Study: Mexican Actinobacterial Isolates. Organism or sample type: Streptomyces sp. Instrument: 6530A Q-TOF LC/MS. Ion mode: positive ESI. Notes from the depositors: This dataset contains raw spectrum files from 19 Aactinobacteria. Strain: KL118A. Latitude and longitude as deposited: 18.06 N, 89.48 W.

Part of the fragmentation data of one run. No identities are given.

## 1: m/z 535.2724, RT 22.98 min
105.0694/100
120.0794/7
122.0959/42
148.0727/4
267.1497/5
269.1635/10

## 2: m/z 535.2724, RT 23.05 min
79.0523/9
105.0707/100
120.0789/8
122.0949/31
148.0741/11
267.1580/4
269.1678/21

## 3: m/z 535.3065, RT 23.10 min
105.0699/100
120.0791/26
122.0950/16
267.1531/5
269.1713/7
479.1075/7

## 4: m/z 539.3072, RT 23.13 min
105.0693/100
106.0727/31
122.0958/40
123.0982/14
269.1643/14
270.1672/19

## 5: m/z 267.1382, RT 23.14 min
105.0697/90
120.0811/100
122.0988/26

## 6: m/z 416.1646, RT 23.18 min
88.0413/16
104.9980/32
105.0692/48
122.0281/100
122.0895/19
223.0798/20
233.0727/6

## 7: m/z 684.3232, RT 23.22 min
76.0187/34
76.9166/10
88.0335/16
105.0703/22
122.0266/100
148.0761/19
209.9115/8
223.0874/12
269.0941/27
427.6710/16

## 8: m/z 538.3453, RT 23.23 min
105.0702/100
106.0723/23
122.0953/45
123.0996/9
269.1646/15
270.1676/11

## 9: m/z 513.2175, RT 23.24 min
76.0215/100
116.0652/6
156.0467/29
202.0445/6
217.0988/13
219.0790/35
223.0981/25
251.0785/28

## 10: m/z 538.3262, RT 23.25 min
105.0692/100
106.0729/18
122.0963/50
269.1656/23
270.1666/11

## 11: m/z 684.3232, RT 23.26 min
88.0350/16
105.0664/10
122.0247/100
122.0908/21
179.1461/12

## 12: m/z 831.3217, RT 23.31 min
88.0407/7
105.0724/8
122.0248/100
148.0027/18
148.0707/7
223.0787/11
269.0892/13

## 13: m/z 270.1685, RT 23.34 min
105.0692/100
106.0731/40
122.0923/13

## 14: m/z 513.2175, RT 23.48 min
76.0245/10
105.0684/41
116.0676/100
128.0529/22
139.0863/33
148.0658/10
184.0340/35
202.0502/10
223.0930/64
224.0916/15

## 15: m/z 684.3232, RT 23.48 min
85.8105/4
100.4388/11
122.0225/100
148.0810/15
556.3055/17

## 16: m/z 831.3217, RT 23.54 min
86.9853/17
105.0668/23
122.0278/100
123.0307/7
148.0747/7
269.0934/20

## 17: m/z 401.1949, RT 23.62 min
57.0712/100
235.0591/66
247.0557/13
249.0612/25
250.0743/28
257.0778/31
261.0754/23
285.0792/16
287.0979/18
303.1147/24

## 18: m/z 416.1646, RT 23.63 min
76.0224/34
79.0540/4
104.9978/23
122.0248/100

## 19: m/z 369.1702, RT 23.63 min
81.0715/17
105.0673/11
203.0735/30
233.0788/44
247.0581/8
259.0881/13
261.0789/100
273.0847/11
285.1129/10
287.0884/24

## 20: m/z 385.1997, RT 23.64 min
81.0666/48
179.0814/22
187.1159/30
203.0719/80
229.0782/23
243.0958/20
245.0769/27
261.0752/29
271.0936/100
275.1139/20

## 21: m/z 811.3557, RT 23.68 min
311.0883/34
311.1665/8
326.1240/34
329.0528/9
407.1389/7
409.1578/27
409.9345/10
422.2950/14
425.1973/100
428.7426/14

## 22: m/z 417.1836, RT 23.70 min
79.0500/100
81.0691/37
123.0224/35
180.0632/11
247.1012/21
247.1404/9
273.0655/26
289.0959/53
301.0956/9
325.0939/17

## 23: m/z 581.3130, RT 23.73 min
105.0681/100
122.0971/39
130.0614/8
148.0747/61
269.1648/15

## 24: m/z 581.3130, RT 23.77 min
105.0683/100
122.0981/24
130.0642/13
148.0743/29
258.0926/7
269.1619/5

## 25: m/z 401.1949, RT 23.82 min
186.0657/18
215.0655/45
225.0506/24
233.0634/19
235.0547/95
245.0735/41
248.7198/15
249.0805/100
272.1121/21
277.1134/16

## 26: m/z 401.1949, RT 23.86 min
57.0672/12
95.0820/14
129.0679/21
204.0436/15
219.0223/20
235.0569/100
249.0780/71
250.0820/15
303.1110/12
304.1587/11

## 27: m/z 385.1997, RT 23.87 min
131.0461/17
201.0508/13
215.0803/14
219.1043/13
233.0809/16
243.1000/53
245.0794/37
259.1003/30
271.0935/100
275.1292/24

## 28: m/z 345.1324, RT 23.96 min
84.0751/23
165.9781/19
173.0508/16
189.0545/23
201.0516/15
241.2337/100
256.1075/15
269.0697/14
299.1211/18
302.1665/24

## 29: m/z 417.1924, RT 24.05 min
150.0477/100
189.1022/25
242.0866/28
253.0746/38
267.0926/36
273.1090/26
295.0905/31
321.1429/23
327.1162/69
343.1010/22

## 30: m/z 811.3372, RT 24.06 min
385.1573/15
405.8294/5
407.1518/71
409.1562/34
410.4836/28
413.0249/10
421.1985/11
425.1949/100
426.3994/7

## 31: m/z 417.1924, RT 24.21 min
131.0869/29
211.0701/24
221.0841/29
222.0505/23
247.0886/39
252.0801/39
261.0781/33
275.0804/29
327.1175/100
341.1304/33

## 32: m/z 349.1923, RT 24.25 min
59.0504/100
219.0905/31
231.0893/33
243.0890/75
257.0952/64
258.1185/36
262.1026/45
273.1294/72
291.1450/33
349.1973/54

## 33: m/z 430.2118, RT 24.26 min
91.0524/100
105.0667/98
122.0921/56
130.0592/42
148.0697/5
148.9650/7
266.3028/9
299.0974/16
341.9978/17

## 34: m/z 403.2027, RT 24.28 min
81.0720/49
105.0665/44
245.0791/60
247.0544/46
259.0965/100
261.0721/48
271.0988/53
277.0974/53
285.0854/51
385.1608/62

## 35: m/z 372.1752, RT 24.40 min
61.0073/44
78.0364/100
104.0152/63
105.0691/98
122.0871/16
148.0706/26
272.0940/7
288.0833/13
297.1177/10
307.6966/12

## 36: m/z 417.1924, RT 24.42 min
117.0671/21
247.1010/26
261.0735/39
273.1044/29
275.1320/26
285.0932/26
309.1050/27
312.1026/17
313.1131/16
327.1252/100

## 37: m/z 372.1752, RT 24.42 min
61.0112/42
78.0351/22
104.0153/100
105.0661/66
122.0898/14
130.0553/20
148.0723/15
200.1084/20
282.0832/26
339.1225/32

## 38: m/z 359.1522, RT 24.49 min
93.0699/18
114.0821/14
189.0853/15
256.0961/28
259.0929/18
261.0751/84
272.0568/31
275.0878/100
286.2858/18
287.1171/21

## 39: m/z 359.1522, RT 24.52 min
83.0069/15
203.0716/32
217.0811/24
239.1069/21
247.0950/20
259.0948/28
261.0760/88
275.0890/100
285.0975/24
287.1108/36

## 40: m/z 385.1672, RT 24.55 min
233.0390/100
240.0408/26
253.0755/27
257.0321/65
261.0775/44
271.0892/37
275.0769/17
282.0670/20
285.0727/45
336.1366/16

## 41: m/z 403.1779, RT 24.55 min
233.0744/50
243.0753/37
244.1307/23
271.1005/93
273.0709/27
275.0789/40
283.1766/42
285.0768/100
357.1526/23
367.1479/33

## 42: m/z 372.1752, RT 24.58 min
61.0092/34
78.0365/36
104.0166/100
105.0674/34
122.0972/31
148.0727/8
208.0733/16
237.0488/13
288.9865/10
329.1528/4

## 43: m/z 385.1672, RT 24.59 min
79.0511/66
133.1004/54
168.0569/49
207.0256/50
229.0852/70
247.0915/77
257.0405/100
261.0373/73
282.0810/34
311.1362/43

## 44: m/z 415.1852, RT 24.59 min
171.0444/32
215.0789/65
231.0652/64
232.0769/33
247.0975/64
261.0806/92
273.0699/34
275.0885/100
299.0794/32
329.1397/59

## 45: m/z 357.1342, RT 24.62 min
219.0747/40
223.0773/39
247.0899/58
259.0566/52
261.0781/70
272.1022/41
275.1009/100
296.0979/72
311.1199/56
313.1150/62

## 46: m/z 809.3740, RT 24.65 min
83.0809/32
217.0492/83
231.0556/28
259.0592/89
263.0819/64
277.0651/100
301.1008/30
313.1053/51
369.1694/58
405.1855/32

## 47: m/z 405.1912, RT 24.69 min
69.0671/52
175.0712/53
203.0291/32
221.0429/22
231.0699/31
233.0775/100
235.0645/29
259.0676/39
313.1092/44
369.1638/48

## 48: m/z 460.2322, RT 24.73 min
105.0652/28
107.0845/17
120.0784/20
130.0615/14
247.0556/40
261.0717/100
273.1100/20
279.0862/33
315.1253/18
371.1815/48

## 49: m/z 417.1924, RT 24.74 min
69.0329/34
83.0154/43
122.0932/32
147.1204/56
201.0502/35
231.0627/32
242.1882/37
275.0927/100
327.1152/41
341.1350/34

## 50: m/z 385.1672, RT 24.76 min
69.0320/48
69.0708/47
206.0555/30
247.0531/64
261.0768/100
279.0905/38
284.1025/47
285.1135/51
296.1059/42
301.1038/38

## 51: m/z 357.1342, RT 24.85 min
69.0673/36
79.0530/27
226.0507/35
239.0921/28
261.0773/58
275.0869/100
296.1023/51
298.1246/33
311.1274/69
313.1045/38

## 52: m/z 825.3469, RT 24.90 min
109.0617/8
347.1324/8
409.1586/100
410.1497/8
410.3537/6
417.0333/5
439.1721/44
439.6946/7
440.5033/10
811.4030/7

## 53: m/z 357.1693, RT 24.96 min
215.0991/51
257.0583/43
269.0788/58
269.1221/33
271.0938/100
285.1094/34
297.1022/48
299.1247/62
324.1341/54
339.1529/34

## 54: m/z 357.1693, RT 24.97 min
229.0870/41
245.0838/74
257.0793/44
274.1140/45
295.0924/54
299.1284/47
309.1043/100
324.1396/54
327.1237/66
339.1628/55

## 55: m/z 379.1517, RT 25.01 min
202.7107/4
349.5104/5
379.1517/100

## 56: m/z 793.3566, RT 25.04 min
105.0662/5
115.0838/8
120.0873/5
248.1040/9
379.1493/100
403.0335/13
437.1891/69
437.3246/4
472.0464/5

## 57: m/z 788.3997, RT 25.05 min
83.0485/6
85.0269/5
107.0829/6
119.0837/100
135.0787/27
147.0558/5
261.0682/8
299.0782/5
357.1712/16

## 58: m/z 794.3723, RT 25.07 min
159.1219/5
291.1570/10
379.1520/72
379.9152/4
380.1540/28
437.1866/71
438.2046/100

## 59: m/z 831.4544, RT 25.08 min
105.0690/100
106.0740/9
122.0964/51
148.0736/33
269.1644/50
502.4450/4

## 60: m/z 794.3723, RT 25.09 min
89.0516/6
269.1613/6
291.1497/29
303.1304/9
379.1481/100
381.1427/12
437.0889/6
437.1936/91
437.2805/10
438.2067/51

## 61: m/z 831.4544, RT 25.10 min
105.0690/100
122.0937/72
130.0624/9
213.0575/7
269.1645/29
270.1138/4
270.1606/5
292.0872/6

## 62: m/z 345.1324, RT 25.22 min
201.0952/36
203.0638/28
219.0637/39
261.0718/38
287.1224/89
300.0949/28
301.1131/29
315.1178/100
327.1225/56
328.1127/28

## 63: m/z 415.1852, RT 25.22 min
91.0523/48
97.0604/40
249.0835/47
252.1386/90
269.0859/29
270.3378/61
273.1128/51
275.0800/28
301.1087/100
327.1551/26

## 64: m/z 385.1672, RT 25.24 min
159.0838/15
203.0731/25
259.0972/53
261.0723/31
269.0814/17
272.1031/17
273.1202/39
286.0747/19
289.1135/20
301.1075/100

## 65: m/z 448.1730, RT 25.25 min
57.0710/100
83.0470/41
101.0406/56
162.0295/22
215.0741/27
259.9956/48
313.1179/22
336.0451/52
375.0722/21
392.0946/69

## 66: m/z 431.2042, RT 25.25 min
52.0287/32
109.1017/14
133.0635/100
258.0467/15
259.0727/22
274.0840/14
275.0445/12
281.0792/20
287.1068/20
299.0887/22

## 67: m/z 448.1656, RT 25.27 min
57.0689/65
83.0429/86
129.0683/16
141.0681/38
143.0900/17
147.1204/19
162.0314/100
260.0102/26
307.0076/37
392.0960/20

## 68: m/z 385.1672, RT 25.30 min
81.0654/45
132.0596/49
203.0665/25
245.1107/52
259.0935/33
261.0701/28
273.1131/79
288.0977/31
301.1032/100
328.1173/30

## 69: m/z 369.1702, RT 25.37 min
201.0507/21
218.0621/14
232.0715/7
233.0819/8
247.0564/71
261.0783/100
262.0786/10
285.0822/15
313.1046/34
369.1653/14

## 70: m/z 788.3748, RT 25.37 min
175.0127/20
213.0842/17
261.0708/15
275.0677/14
301.1046/100
302.1124/17
311.0845/28
331.1261/51
367.1397/15
385.1562/26

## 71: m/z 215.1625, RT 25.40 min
69.0698/17
71.0470/65
73.0646/28
105.0674/7
109.1059/62
110.0477/5
127.1102/100

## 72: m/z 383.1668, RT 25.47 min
203.0704/20
232.0682/21
247.0962/48
258.0843/33
259.0974/14
261.0785/11
269.0855/13
273.1098/58
275.0897/100
301.1089/80

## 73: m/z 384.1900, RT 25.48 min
247.0950/64
248.1037/100
254.0625/35
258.0891/53
273.1095/52
275.0866/43
276.0950/44
286.0698/47
301.1129/43
302.1104/54

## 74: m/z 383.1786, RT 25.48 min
81.0691/17
203.0708/9
231.0698/9
232.0719/38
247.0939/51
258.0906/18
261.0747/12
273.1117/54
275.0912/100
301.1055/67

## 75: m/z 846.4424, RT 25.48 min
69.0331/12
107.0859/10
111.0424/5
119.0848/100
129.0564/5
135.0786/47
147.0598/4

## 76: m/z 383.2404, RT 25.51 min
81.0697/27
203.0690/18
232.0732/25
247.0975/75
258.0871/28
259.0963/27
269.0825/20
273.1131/67
275.0927/100
301.1074/94

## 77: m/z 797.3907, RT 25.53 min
107.0837/5
119.0858/4
242.0896/6
247.1040/5
259.0974/7
261.0739/6
269.0815/9
273.1124/21
275.0901/36
301.1049/100

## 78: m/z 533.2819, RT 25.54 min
77.0380/6
91.0537/5
105.0681/7
119.0848/100
120.0876/68
121.0917/5
133.0626/22
134.0642/7
157.0974/6
263.1232/5

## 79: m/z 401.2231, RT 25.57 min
203.0670/23
215.0702/12
231.0614/19
247.0967/38
258.0861/27
261.0761/32
269.0813/18
273.1130/42
275.0902/72
301.1065/100

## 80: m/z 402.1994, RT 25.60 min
232.0724/36
247.0906/40
248.0987/54
261.0746/36
262.0921/38
275.0920/87
276.0959/54
301.1048/100
302.1079/48
316.1258/52

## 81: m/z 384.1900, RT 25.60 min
175.0733/43
204.0752/58
205.0508/40
219.0891/47
259.0981/45
273.1095/100
274.1220/62
276.0938/74
301.1122/86
302.1092/58

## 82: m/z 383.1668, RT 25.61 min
81.0683/49
141.0652/21
203.0747/24
232.0757/40
247.0980/70
258.0945/24
269.0820/36
273.1076/91
275.0902/100
301.1096/71

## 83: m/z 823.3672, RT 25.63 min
309.0697/5
323.0964/10
324.0981/15
423.1778/100

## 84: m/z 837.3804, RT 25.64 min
169.0381/5
247.0893/5
273.1079/8
301.1056/9
369.1694/15
423.1672/17
437.1855/100
437.3571/4

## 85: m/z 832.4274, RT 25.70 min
69.0306/10
91.0353/10
109.1024/13
119.0856/100
247.0896/10
275.0893/46
301.1093/28
315.1229/9
327.1176/12
369.1665/9

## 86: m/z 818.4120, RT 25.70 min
247.0950/13
261.0771/29
275.0912/100
289.1073/18
297.1069/7
301.1052/54
303.1196/7
315.1192/13
327.1250/27
341.1335/12

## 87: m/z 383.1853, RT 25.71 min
186.0734/17
232.0782/32
245.0793/16
247.0933/80
267.7676/19
275.0885/100
284.1093/29
299.0939/13
299.1207/13
301.1006/26

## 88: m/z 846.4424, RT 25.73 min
69.0351/7
107.0825/10
111.0410/7
119.0850/100
129.0494/5
133.0617/5
135.0800/75
289.1048/4
299.2708/4
301.1044/7

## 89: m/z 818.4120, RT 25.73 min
231.0606/13
247.0872/7
261.0775/19
275.0905/100
289.1000/13
301.1048/33
303.1202/5
315.1236/60
327.1225/15
383.1848/5

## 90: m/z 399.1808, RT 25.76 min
191.0978/15
263.1242/19
291.0878/18
303.0836/100
318.0993/14
324.1128/8
343.1425/4

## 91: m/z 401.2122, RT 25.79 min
83.0169/17
231.0662/11
247.0957/58
261.0745/60
273.1152/25
275.0942/100
284.1003/13
289.1066/19
301.1055/31
315.1178/42

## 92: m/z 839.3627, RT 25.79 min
325.0610/36
340.0883/62
341.0787/5
437.1451/4
438.1434/6
439.1753/100

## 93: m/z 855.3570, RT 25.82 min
105.0628/6
308.0492/5
325.0610/49
337.3249/4
338.1107/4
340.0933/44
341.0987/16
439.1746/100
440.1787/13
453.1910/5

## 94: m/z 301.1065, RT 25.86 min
86.1064/35
99.0508/47
150.1294/45
185.0563/40
213.2433/60
215.0668/55
258.0908/100
258.2509/52
273.1095/66
286.0784/84

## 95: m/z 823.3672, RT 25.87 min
273.1120/16
274.1058/14
309.0747/68
323.1013/50
324.1010/51
325.2957/11
407.1471/22
423.1747/100
423.8090/9
439.1619/17

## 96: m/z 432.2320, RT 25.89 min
69.0322/25
107.0800/29
111.0429/26
119.0841/100
129.0518/29
135.0802/30
217.0827/26
261.0800/44
275.0970/29
314.1054/27

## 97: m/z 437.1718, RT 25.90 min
210.1790/100
277.1445/5
303.1202/26
326.3476/20
393.1332/37

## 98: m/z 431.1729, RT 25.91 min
55.0175/66
256.0685/69
271.0898/90
282.0945/89
285.0948/76
287.1312/70
297.1218/66
299.0789/90
300.0951/100
301.1036/61

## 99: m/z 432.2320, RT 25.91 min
107.0834/27
119.0855/100
135.0771/29
190.0630/8
221.0755/19
271.0858/8
276.0851/15
290.1102/16
299.0838/18
315.1241/22

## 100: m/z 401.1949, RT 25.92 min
57.0697/37
95.0853/20
231.0557/26
239.0966/29
247.0923/26
273.1096/38
275.0930/30
286.0875/23
287.1143/33
301.1035/100

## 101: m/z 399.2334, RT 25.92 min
57.0699/65
89.0562/100
175.0146/9
217.0379/5
217.1541/28
291.7944/6
299.0970/14
390.1689/14

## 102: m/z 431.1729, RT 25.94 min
203.0671/38
217.0461/42
243.0637/47
259.0856/51
261.0760/41
271.0984/71
283.0946/49
291.1158/44
301.1034/100
317.1012/43

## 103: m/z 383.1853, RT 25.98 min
188.0469/67
211.1482/69
229.0828/41
247.1031/38
258.0895/100
261.0733/82
272.1276/34
275.0848/48
280.1076/31
301.1067/36

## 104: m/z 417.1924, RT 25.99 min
81.0688/60
135.0788/41
255.0701/44
258.0883/72
263.0877/58
269.0814/71
273.1115/100
299.0951/82
301.1075/95
316.0884/73

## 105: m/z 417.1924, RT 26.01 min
215.0690/10
229.0818/11
231.1011/15
245.0864/27
255.0580/14
261.0741/28
273.0995/26
291.0852/32
301.1027/100
326.0663/22

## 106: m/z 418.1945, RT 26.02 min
90.0407/16
229.0470/15
259.0930/26
273.1237/51
274.1135/17
276.0887/54
292.0901/21
301.1006/60
302.1138/100
304.1180/39

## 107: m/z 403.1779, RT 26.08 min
81.0722/70
109.0996/100
235.0222/31
245.0781/59
246.0795/28
273.0712/35
275.0844/28
275.1183/36
301.0849/30
303.0809/42

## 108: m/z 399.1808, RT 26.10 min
93.0726/39
123.1109/93
215.0688/33
257.0855/68
259.0647/45
261.0706/100
273.1004/32
286.0753/33
299.1060/58
301.1002/46

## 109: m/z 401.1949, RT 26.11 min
71.0504/44
247.0968/100
261.0797/52
275.0821/32
287.0857/95
303.1180/30
313.1158/69
369.1695/31
384.0667/63
386.1665/52

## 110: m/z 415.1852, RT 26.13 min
57.0320/15
119.0842/100
135.0789/20
190.0676/31
261.0882/29
275.0883/60
289.1040/23
301.1007/31
301.1391/17
339.1194/25

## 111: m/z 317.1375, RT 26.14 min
83.0875/19
88.0714/69
149.0942/51
215.0592/21
221.2279/29
231.0668/27
233.0836/46
247.0962/70
261.0759/100
275.0984/47

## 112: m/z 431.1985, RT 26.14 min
71.0494/94
221.0401/60
262.0171/67
273.0788/62
291.0864/74
305.1055/100
315.1002/37
317.0981/78
345.1259/65
401.1448/61

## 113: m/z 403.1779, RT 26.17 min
83.0839/41
204.0596/37
242.0755/39
247.0283/33
247.0958/100
261.0401/69
272.0815/26
284.0976/46
302.1172/28
315.0942/34

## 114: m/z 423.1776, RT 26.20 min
71.0887/4
201.8730/4
380.1487/15
387.1852/9
423.1783/100

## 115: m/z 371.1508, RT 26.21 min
69.0729/37
85.0656/12
97.0652/31
247.0462/15
275.0889/100
283.1334/10
285.0630/16
287.0900/28
301.1086/25
310.1211/19

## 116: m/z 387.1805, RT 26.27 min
69.0661/51
73.0273/80
221.0412/56
242.0523/48
245.0497/82
278.1340/54
289.1007/100
301.1050/59
305.1018/55
319.1123/89

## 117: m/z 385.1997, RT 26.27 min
69.0694/56
177.0594/61
215.0689/100
219.0956/50
229.0476/85
229.0788/46
245.0793/37
247.0907/53
255.0990/67
329.1423/88

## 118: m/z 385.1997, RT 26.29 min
215.0720/50
219.0577/39
229.0810/58
259.0936/37
271.0937/45
272.1075/37
287.1172/39
297.1071/36
302.1160/49
329.1424/100
